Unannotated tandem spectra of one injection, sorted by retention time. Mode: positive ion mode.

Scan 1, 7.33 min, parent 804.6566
[184.0721] 105,
[290.2862] 14,
[388.2598] 193,
[389.3016] 38,
[390.2738] 49,
[415.3207] 111,
[416.2962] 30,
[417.3361] 468,
[462.2985] 17,
[540.3533] 29,
[619.5602] 18,
[663.5703] 255,
[746.6030] 1000,
[786.5547] 14,
[786.5880] 16

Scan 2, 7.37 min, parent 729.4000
[265.2530] 37,
[292.3001] 52,
[293.3038] 43,
[305.2845] 44,
[306.2875] 43,
[337.2744] 63,
[338.2777] 63,
[339.2896] 1000,
[340.2933] 889,
[390.2771] 793,
[391.2809] 732,
[392.2921] 38,
[393.2955] 31,
[462.2984] 109,
[463.3020] 129,
[464.3121] 32,
[465.3165] 37,
[570.5300] 28,
[587.5396] 116,
[588.5432] 804,
[711.5527] 133,
[727.2358] 49

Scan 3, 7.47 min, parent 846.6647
[184.0732] 102,
[661.6116] 534,
[788.6156] 1000

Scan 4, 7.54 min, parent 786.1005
[86.0972] 11,
[124.9996] 28,
[184.0725] 1000,
[185.0758] 13,
[262.2546] 14,
[263.2544] 16,
[264.2647] 13,
[587.5872] 14,
[588.5710] 32,
[604.6018] 26,
[605.6014] 88,
[606.5724] 43,
[622.6069] 11,
[623.6125] 76,
[767.6451] 146,
[768.6368] 158

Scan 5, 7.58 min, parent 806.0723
[124.9980] 32,
[184.0725] 1000,
[390.2813] 30,
[392.2932] 174,
[393.2950] 168,
[413.3058] 317,
[414.3092] 397,
[415.3162] 55,
[417.3337] 35,
[536.3074] 26,
[537.3317] 26,
[605.5704] 23,
[625.6218] 27,
[663.5931] 30,
[664.5750] 230,
[665.5725] 39,
[665.6006] 35,
[747.6086] 101,
[787.5962] 23,
[788.6261] 23,
[790.6432] 32,
[803.1088] 34

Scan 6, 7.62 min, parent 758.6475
[184.0728] 95,
[266.2822] 17,
[284.2950] 41,
[302.3047] 22,
[312.3235] 19,
[560.5752] 25,
[578.5865] 560,
[596.5970] 1000,
[740.6382] 25,
[758.6396] 807

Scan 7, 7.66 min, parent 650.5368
[161.1349] 13,
[237.2159] 16,
[245.2283] 13,
[250.2547] 45,
[262.2530] 153,
[263.2303] 28,
[280.2608] 29,
[285.2917] 30,
[353.2694] 205,
[379.2812] 371,
[381.2991] 40,
[407.3160] 71,
[545.4592] 52,
[545.4765] 21,
[573.4847] 191,
[602.5793] 72,
[614.5850] 162,
[632.6005] 799,
[633.5072] 55,
[633.5579] 17,
[648.4714] 48,
[650.5338] 1000

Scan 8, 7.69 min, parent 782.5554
[184.0721] 22,
[252.2679] 65,
[264.2683] 417,
[282.2796] 33,
[338.3407] 19,
[356.3518] 45,
[389.3036] 139,
[390.3086] 271,
[391.3127] 185,
[392.2934] 97,
[393.2957] 121,
[394.2974] 61,
[513.3212] 17,
[590.5854] 160,
[602.5861] 1000,
[604.6031] 179,
[620.5964] 369,
[640.5767] 20,
[641.5764] 225,
[723.4964] 22,
[764.6348] 134,
[780.1416] 39

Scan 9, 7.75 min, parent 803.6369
[184.0734] 101,
[185.0755] 13,
[264.2679] 32,
[265.2715] 42,
[266.2747] 22,
[592.5916] 10,
[593.5925] 23,
[602.5878] 12,
[603.5851] 61,
[604.5859] 71,
[605.5968] 128,
[606.5558] 20,
[607.6152] 13,
[621.5971] 68,
[622.6021] 72,
[623.6088] 160,
[641.6254] 26,
[760.5401] 12,
[783.6510] 29,
[784.6498] 26,
[785.6590] 674,
[803.6439] 1000

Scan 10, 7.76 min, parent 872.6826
[184.0720] 108,
[685.4531] 18,
[687.6249] 1000,
[730.5534] 10,
[809.6512] 17,
[814.6379] 458

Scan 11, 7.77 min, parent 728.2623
[135.1135] 23,
[264.2665] 16,
[265.2426] 36,
[287.2744] 23,
[292.3044] 57,
[305.2754] 21,
[338.2104] 13,
[338.2468] 13,
[339.2882] 1000,
[390.2767] 445,
[392.3013] 48,
[462.2864] 108,
[462.3101] 48,
[587.5416] 271,
[587.5735] 36,
[710.5431] 78,
[710.5906] 49

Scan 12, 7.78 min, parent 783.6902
[252.2681] 44,
[253.2713] 35,
[264.2682] 307,
[265.2723] 213,
[282.2794] 23,
[356.3537] 35,
[357.3548] 20,
[390.3102] 19,
[391.3097] 23,
[590.5811] 31,
[591.5922] 144,
[602.5873] 184,
[603.5912] 1000,
[604.6039] 28,
[605.6031] 190,
[620.5989] 59,
[621.5995] 375,
[642.5844] 132,
[781.1573] 29

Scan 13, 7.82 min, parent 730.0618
[135.1163] 12,
[247.2413] 13,
[265.2520] 26,
[294.3149] 41,
[307.2988] 70,
[308.2943] 16,
[339.2886] 1000,
[392.2913] 737,
[448.3186] 10,
[462.2971] 116,
[466.3281] 30,
[571.5413] 14,
[589.5532] 448,
[712.5608] 66,
[728.2387] 25

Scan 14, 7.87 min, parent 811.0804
[252.2690] 42,
[264.2686] 292,
[265.2713] 15,
[282.2796] 56,
[600.6075] 47,
[612.6075] 275,
[613.6104] 20,
[614.6224] 52,
[630.6173] 731,
[631.6235] 65,
[648.6294] 112,
[649.6297] 12,
[790.1378] 14,
[792.6697] 1000,
[793.6737] 157

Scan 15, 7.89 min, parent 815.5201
[124.9999] 40,
[184.0731] 1000,
[185.0762] 450,
[186.0776] 184,
[635.6160] 18,
[653.6277] 18,
[796.6751] 15,
[797.6780] 173,
[813.0822] 82

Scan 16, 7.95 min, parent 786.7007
[184.0727] 50,
[264.2676] 103,
[265.2715] 103,
[266.2748] 32,
[576.5975] 11,
[586.5935] 16,
[587.5912] 31,
[588.5969] 88,
[590.6139] 13,
[604.6017] 44,
[605.6035] 109,
[606.6087] 348,
[623.6143] 18,
[624.6214] 154,
[766.6545] 17,
[767.6580] 28,
[768.6597] 1000

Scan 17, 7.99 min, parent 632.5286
[117.0563] 93,
[203.1764] 31,
[212.2334] 28,
[212.2437] 36,
[252.2718] 21,
[262.2544] 119,
[263.2529] 58,
[263.2672] 30,
[264.2687] 163,
[265.2718] 176,
[266.2701] 73,
[266.2888] 26,
[280.2677] 31,
[282.2755] 28,
[283.2848] 35,
[284.2921] 42,
[403.2860] 1000,
[431.3330] 45,
[602.6294] 44,
[614.5954] 83,
[614.6232] 159,
[632.5269] 871

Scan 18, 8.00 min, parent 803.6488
[184.0728] 504,
[185.0771] 112,
[186.0799] 31,
[413.2705] 23,
[605.6031] 26,
[606.6143] 40,
[622.6170] 104,
[623.6134] 609,
[624.6306] 81,
[640.6235] 177,
[641.6255] 1000,
[660.6053] 61,
[661.5969] 41,
[662.6049] 291,
[785.6671] 34,
[786.6770] 103

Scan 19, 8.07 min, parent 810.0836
[250.2539] 10,
[262.2515] 156,
[264.2687] 16,
[280.2621] 12,
[417.3354] 13,
[418.3401] 11,
[600.6125] 17,
[612.6068] 124,
[614.6218] 15,
[630.6170] 399,
[648.6260] 68,
[750.5729] 17,
[792.6699] 1000

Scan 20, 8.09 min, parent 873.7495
[184.0729] 149,
[624.6315] 10,
[687.6294] 44,
[688.6309] 494,
[689.6404] 12,
[815.6971] 1000,
[816.6447] 12

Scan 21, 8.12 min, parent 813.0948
[184.0730] 122,
[266.2842] 23,
[284.2941] 58,
[302.3048] 21,
[366.3698] 12,
[614.6190] 42,
[632.6317] 725,
[633.6384] 41,
[650.6418] 1000,
[651.6450] 87,
[794.6792] 75,
[795.6744] 11

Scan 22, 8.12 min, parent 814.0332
[86.0976] 17,
[124.9998] 44,
[184.0729] 889,
[266.2843] 13,
[284.2941] 36,
[285.2966] 23,
[302.3055] 13,
[615.6249] 35,
[632.6325] 118,
[633.6353] 576,
[650.6432] 182,
[651.6462] 1000,
[652.6510] 13,
[795.6766] 146,
[811.0805] 57

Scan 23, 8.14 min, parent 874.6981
[184.0728] 85,
[689.6420] 577,
[816.6467] 1000

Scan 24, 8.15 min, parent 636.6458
[252.2683] 43,
[264.2672] 408,
[282.2782] 63,
[354.3712] 10,
[380.2862] 10,
[381.3372] 14,
[517.4578] 23,
[588.6036] 23,
[600.6068] 94,
[601.5211] 20,
[618.6179] 1000

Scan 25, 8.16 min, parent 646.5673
[203.1792] 18,
[250.2511] 13,
[252.2713] 11,
[262.2523] 163,
[264.2682] 172,
[269.2254] 28,
[280.2629] 21,
[282.2779] 28,
[287.2362] 55,
[288.2398] 14,
[341.3063] 39,
[342.3061] 35,
[361.2738] 43,
[363.2868] 11,
[403.2847] 40,
[598.5884] 14,
[610.5914] 86,
[611.5400] 55,
[628.6019] 1000,
[629.5477] 182

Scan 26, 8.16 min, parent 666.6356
[203.1769] 12,
[221.1894] 25,
[229.1797] 18,
[252.2655] 30,
[257.2118] 18,
[264.2679] 151,
[282.2789] 35,
[339.2882] 16,
[340.2915] 15,
[341.3026] 15,
[365.3082] 12,
[367.3174] 19,
[384.3844] 21,
[411.3457] 246,
[449.3654] 74,
[477.3935] 68,
[618.6169] 53,
[630.6168] 190,
[631.5529] 111,
[648.6271] 1000,
[649.5530] 28,
[666.6324] 808

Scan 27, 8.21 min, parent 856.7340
[59.0629] 12,
[264.2685] 14,
[339.2875] 14,
[395.3492] 20,
[423.3849] 13,
[600.6036] 9,
[618.6221] 39,
[646.6295] 10,
[656.6299] 10,
[657.6287] 23,
[658.6401] 72,
[659.5979] 55,
[660.6750] 10,
[674.6357] 11,
[675.6453] 24,
[676.6523] 95,
[677.6045] 20,
[694.6597] 31,
[780.6704] 120,
[798.6810] 32,
[838.7023] 360,
[856.7274] 1000

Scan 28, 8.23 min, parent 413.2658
[72.0790] 5,
[189.0167] 13,
[301.1382] 52,
[324.3231] 45,
[324.3429] 18,
[325.3286] 170,
[339.3555] 25,
[342.3671] 8,
[395.2856] 6,
[396.4053] 129,
[413.2640] 1000

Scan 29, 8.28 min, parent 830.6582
[184.0721] 24,
[252.2673] 11,
[264.2679] 62,
[265.2716] 57,
[266.2738] 21,
[619.6219] 16,
[620.6234] 43,
[630.6152] 51,
[631.6193] 91,
[632.6230] 247,
[633.6301] 18,
[634.6376] 33,
[648.6273] 47,
[649.6308] 101,
[650.6348] 329,
[668.6483] 77,
[810.6811] 21,
[811.6784] 40,
[812.6857] 1000,
[813.7041] 15

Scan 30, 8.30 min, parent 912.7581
[59.0634] 14,
[184.0706] 15,
[494.3734] 19,
[631.6259] 18,
[634.4995] 13,
[634.5237] 18,
[729.6103] 16,
[795.6797] 50,
[807.7142] 14,
[810.6792] 23,
[811.6869] 51,
[811.7088] 23,
[813.7082] 20,
[825.5499] 15,
[836.6808] 33,
[836.7120] 17,
[852.6517] 28,
[853.5746] 20,
[854.6678] 87,
[854.7120] 16,
[895.7326] 20,
[912.7576] 1000

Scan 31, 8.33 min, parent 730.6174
[203.1791] 17,
[221.1886] 22,
[255.1928] 37,
[294.3144] 27,
[295.2259] 29,
[307.2981] 37,
[339.2893] 1000,
[340.2913] 19,
[392.2912] 542,
[407.3169] 18,
[433.3307] 19,
[435.3446] 17,
[462.2972] 81,
[466.3322] 18,
[475.3752] 144,
[477.3902] 29,
[515.4059] 46,
[589.5540] 297,
[597.4913] 20,
[712.5637] 42,
[713.5660] 28

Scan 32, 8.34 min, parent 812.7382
[252.2679] 39,
[264.2675] 153,
[282.2783] 52,
[368.3888] 27,
[444.3323] 12,
[602.6227] 58,
[614.6210] 245,
[616.6372] 64,
[632.6312] 555,
[650.6432] 144,
[792.1476] 20,
[794.6838] 1000,
[796.5295] 14,
[810.1009] 13

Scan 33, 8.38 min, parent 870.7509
[59.0630] 43,
[184.0729] 37,
[185.0759] 8,
[264.2677] 42,
[614.6215] 47,
[616.6368] 6,
[632.6315] 190,
[650.6427] 32,
[685.6114] 6,
[794.6838] 433,
[812.6956] 138,
[867.9659] 21,
[870.7420] 1000

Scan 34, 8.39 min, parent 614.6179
[239.2360] 13,
[264.2685] 483,
[313.2723] 316,
[327.2911] 29,
[341.3039] 291,
[368.3941] 10,
[579.5341] 696,
[597.5413] 36,
[614.6215] 1000

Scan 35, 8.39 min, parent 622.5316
[109.1018] 55,
[123.1161] 20,
[145.0866] 298,
[151.1076] 26,
[203.1780] 91,
[238.2476] 25,
[240.2689] 86,
[264.2712] 64,
[266.2843] 30,
[279.2672] 23,
[339.2892] 183,
[365.2682] 1000,
[367.2864] 68,
[367.3322] 17,
[369.3392] 42,
[379.3150] 49,
[517.4637] 83,
[604.6004] 244,
[604.6436] 79,
[605.4956] 39,
[605.5306] 17,
[605.5892] 28

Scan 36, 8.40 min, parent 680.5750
[221.1864] 17,
[381.3029] 129,
[383.3151] 58,
[407.3150] 56,
[409.3292] 114,
[425.3604] 180,
[439.2002] 24,
[463.3729] 42,
[463.3886] 28,
[477.3932] 36,
[495.2632] 117,
[547.4576] 14,
[551.3276] 131,
[575.5013] 92,
[575.5412] 14,
[603.5159] 17,
[603.5397] 18,
[607.3879] 206,
[662.6154] 17,
[662.6447] 24,
[663.4507] 691,
[680.5756] 1000

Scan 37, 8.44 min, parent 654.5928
[237.2221] 13,
[239.2375] 22,
[265.2528] 28,
[353.2709] 11,
[355.2839] 472,
[381.3000] 1000,
[383.3150] 358,
[409.3317] 229,
[549.4845] 730,
[577.5142] 335,
[636.6451] 21,
[637.3062] 11,
[637.5327] 24

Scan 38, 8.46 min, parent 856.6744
[184.0732] 93,
[310.3111] 6,
[384.3825] 6,
[658.6463] 12,
[676.6584] 196,
[694.6691] 400,
[838.7031] 7,
[853.9484] 6,
[856.6825] 1000

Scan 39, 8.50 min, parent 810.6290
[184.0723] 20,
[264.2682] 35,
[392.2916] 53,
[419.3513] 134,
[421.3679] 12,
[423.3814] 10,
[542.3622] 9,
[605.5481] 6,
[612.6093] 16,
[618.6155] 6,
[627.5284] 17,
[630.6169] 95,
[632.6342] 7,
[648.6280] 25,
[669.6142] 55,
[751.5260] 34,
[792.6655] 150,
[810.6366] 1000

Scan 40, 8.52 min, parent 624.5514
[71.0881] 29,
[85.1035] 33,
[145.0885] 73,
[221.1877] 66,
[264.2726] 82,
[265.2763] 62,
[266.2852] 39,
[339.2894] 416,
[340.2911] 126,
[341.3076] 95,
[365.2637] 179,
[369.3367] 956,
[381.3287] 47,
[505.4528] 82,
[519.4766] 1000,
[519.5134] 52,
[589.5565] 565,
[606.5460] 251,
[606.5744] 131,
[606.6054] 371,
[607.5175] 61,
[607.5665] 474

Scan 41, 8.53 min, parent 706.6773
[59.0635] 43,
[184.0723] 89,
[263.2292] 23,
[263.2459] 20,
[265.2554] 27,
[381.3064] 37,
[407.3141] 996,
[409.3272] 1000,
[435.3433] 311,
[451.3825] 84,
[573.4871] 358,
[587.4984] 24,
[601.5158] 995,
[671.5545] 34,
[689.5678] 125,
[689.6043] 55,
[706.6756] 403

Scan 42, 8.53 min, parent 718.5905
[184.0733] 28,
[261.2176] 31,
[263.2328] 11,
[282.2782] 261,
[308.2952] 7,
[339.2875] 284,
[341.3159] 7,
[342.2631] 8,
[419.3132] 57,
[421.3252] 87,
[423.3474] 55,
[463.3770] 17,
[577.5172] 75,
[599.4975] 112,
[601.5049] 7,
[603.5270] 64,
[603.5522] 19,
[700.5180] 20,
[700.5441] 18,
[701.5273] 16,
[701.5632] 36,
[718.5870] 1000

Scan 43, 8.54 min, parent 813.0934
[184.0734] 102,
[252.2727] 17,
[264.2675] 263,
[282.2773] 23,
[368.3953] 12,
[602.6153] 24,
[614.6269] 117,
[615.6087] 12,
[616.6378] 17,
[632.6326] 418,
[633.6379] 24,
[650.6479] 68,
[661.6194] 19,
[794.6845] 1000,
[795.6846] 73

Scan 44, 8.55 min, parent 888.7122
[184.0724] 76,
[661.6124] 25,
[689.6449] 16,
[703.6574] 142,
[829.5582] 12,
[829.6727] 10,
[830.6597] 1000

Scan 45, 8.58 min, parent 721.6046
[59.0638] 110,
[184.0761] 25,
[185.0758] 8,
[282.2786] 11,
[283.2849] 20,
[284.2806] 6,
[340.2920] 15,
[341.2905] 12,
[342.3001] 8,
[580.5400] 21,
[606.5519] 153,
[623.4746] 12,
[704.5566] 8,
[704.6308] 6,
[721.6001] 1000

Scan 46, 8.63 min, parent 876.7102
[184.0730] 87,
[504.3467] 20,
[687.6351] 13,
[689.6431] 58,
[690.6436] 98,
[691.6472] 557,
[735.6271] 32,
[818.6627] 1000,
[841.7302] 10,
[859.7282] 20

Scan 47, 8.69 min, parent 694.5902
[263.2363] 13,
[264.2674] 21,
[265.2505] 6,
[292.2986] 6,
[395.3157] 168,
[397.3288] 137,
[407.3141] 13,
[409.3307] 19,
[421.3306] 175,
[423.3468] 171,
[439.3799] 41,
[477.3931] 18,
[575.5026] 376,
[579.5270] 15,
[589.5165] 31,
[603.5320] 13,
[646.6494] 8,
[658.6467] 34,
[676.6566] 150,
[677.5813] 13,
[694.5970] 1000

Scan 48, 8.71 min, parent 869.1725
[146.9823] 69,
[184.0730] 793,
[185.0739] 38,
[662.6198] 61,
[663.6146] 125,
[683.5985] 119,
[684.6022] 163,
[685.6005] 431,
[686.6066] 37,
[709.6121] 71,
[807.5848] 109,
[808.5922] 125,
[809.5954] 582,
[810.6017] 63,
[833.5947] 108,
[834.6053] 67,
[844.6779] 869,
[845.6808] 748,
[865.8892] 49,
[866.6602] 1000,
[867.6617] 883,
[869.1752] 733

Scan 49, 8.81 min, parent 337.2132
[59.0628] 1000,
[254.1518] 49,
[279.0930] 103,
[337.2137] 576

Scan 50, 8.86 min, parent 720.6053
[184.0724] 11,
[263.2372] 15,
[282.2775] 17,
[283.2837] 20,
[310.3116] 13,
[313.2758] 10,
[339.2864] 12,
[340.2906] 17,
[341.2990] 11,
[419.3120] 13,
[421.3313] 186,
[423.3466] 177,
[425.3630] 9,
[447.3438] 12,
[579.5241] 15,
[601.5157] 267,
[605.5511] 85,
[615.5394] 10,
[685.5858] 7,
[703.5870] 32,
[718.3078] 8,
[720.6127] 1000

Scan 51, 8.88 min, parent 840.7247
[184.0735] 17,
[252.2686] 12,
[264.2683] 161,
[282.2795] 13,
[630.6489] 20,
[642.6508] 137,
[644.6696] 19,
[655.5667] 16,
[657.6067] 37,
[660.6652] 432,
[678.6782] 62,
[781.6157] 82,
[822.7186] 986,
[840.7174] 1000

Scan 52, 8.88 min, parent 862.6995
[184.0731] 44,
[545.4565] 106,
[547.4698] 212,
[549.4830] 45,
[571.4686] 68,
[573.4860] 667,
[575.5028] 120,
[599.5059] 32,
[601.5197] 130,
[677.6392] 61,
[809.6897] 34,
[827.7073] 1000,
[844.6541] 32,
[845.7181] 203,
[858.6961] 57

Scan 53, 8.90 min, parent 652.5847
[173.1163] 43,
[264.2673] 93,
[265.2699] 161,
[266.2759] 57,
[282.2800] 39,
[283.2840] 39,
[379.2846] 38,
[393.3041] 103,
[397.3655] 982,
[415.3693] 47,
[519.4755] 1000,
[533.4854] 264,
[547.5110] 76,
[616.6254] 102,
[617.5767] 26,
[632.6255] 50,
[633.6354] 34,
[634.6382] 997,
[635.5565] 55,
[635.5901] 30,
[635.6274] 34,
[652.5929] 905

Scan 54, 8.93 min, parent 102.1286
[57.0748] 21,
[58.0677] 53,
[60.0472] 989,
[60.0835] 212,
[61.0674] 18,
[72.0834] 19,
[74.0977] 37,
[84.0818] 33,
[102.1274] 1000

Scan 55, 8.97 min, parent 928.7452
[184.0723] 60,
[825.5636] 26,
[868.6062] 136,
[870.6931] 1000,
[928.7491] 351

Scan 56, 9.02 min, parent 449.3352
[59.0625] 459,
[86.1014] 11,
[95.0914] 6,
[97.1003] 12,
[321.2090] 128,
[322.2143] 60,
[393.3007] 18,
[394.3056] 24,
[394.3252] 12,
[449.3346] 1000

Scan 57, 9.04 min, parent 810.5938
[184.0739] 34,
[264.2672] 49,
[489.3947] 13,
[551.5106] 24,
[571.4808] 9,
[577.5151] 89,
[599.4965] 26,
[605.5359] 10,
[605.5659] 14,
[612.5998] 31,
[625.5254] 12,
[627.5323] 42,
[627.5557] 15,
[630.6196] 124,
[648.6237] 27,
[751.5273] 47,
[751.5564] 10,
[751.5957] 11,
[792.6729] 274,
[793.6133] 9,
[793.6907] 11,
[810.6029] 1000

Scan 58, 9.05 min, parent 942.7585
[184.0720] 49,
[504.3282] 16,
[759.6141] 22,
[859.6956] 44,
[859.7228] 11,
[882.6377] 15,
[884.7039] 1000,
[907.7367] 26,
[907.7769] 13,
[942.7619] 461

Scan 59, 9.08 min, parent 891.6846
[504.3423] 41,
[573.4937] 12,
[574.5041] 14,
[575.4991] 38,
[576.5009] 61,
[590.4496] 40,
[594.5057] 9,
[600.5107] 17,
[601.5226] 17,
[602.5135] 31,
[617.5001] 10,
[618.5274] 33,
[689.6302] 8,
[689.6570] 17,
[707.4932] 31,
[750.5581] 11,
[838.7349] 9,
[856.7437] 171,
[872.7081] 56,
[874.7556] 88,
[874.7971] 8,
[891.6827] 1000

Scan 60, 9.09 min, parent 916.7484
[184.0721] 58,
[599.5063] 18,
[601.5222] 60,
[617.5103] 37,
[619.5314] 25,
[858.6917] 1000,
[872.7121] 17,
[881.7465] 210,
[899.7675] 61,
[916.7491] 458

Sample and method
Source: Mus musculus
Sample: treatment: high-fat diet plus streptozotocin; material: sciatic nerve; strain: C57BL/6; time: 24 weeks of age
Project: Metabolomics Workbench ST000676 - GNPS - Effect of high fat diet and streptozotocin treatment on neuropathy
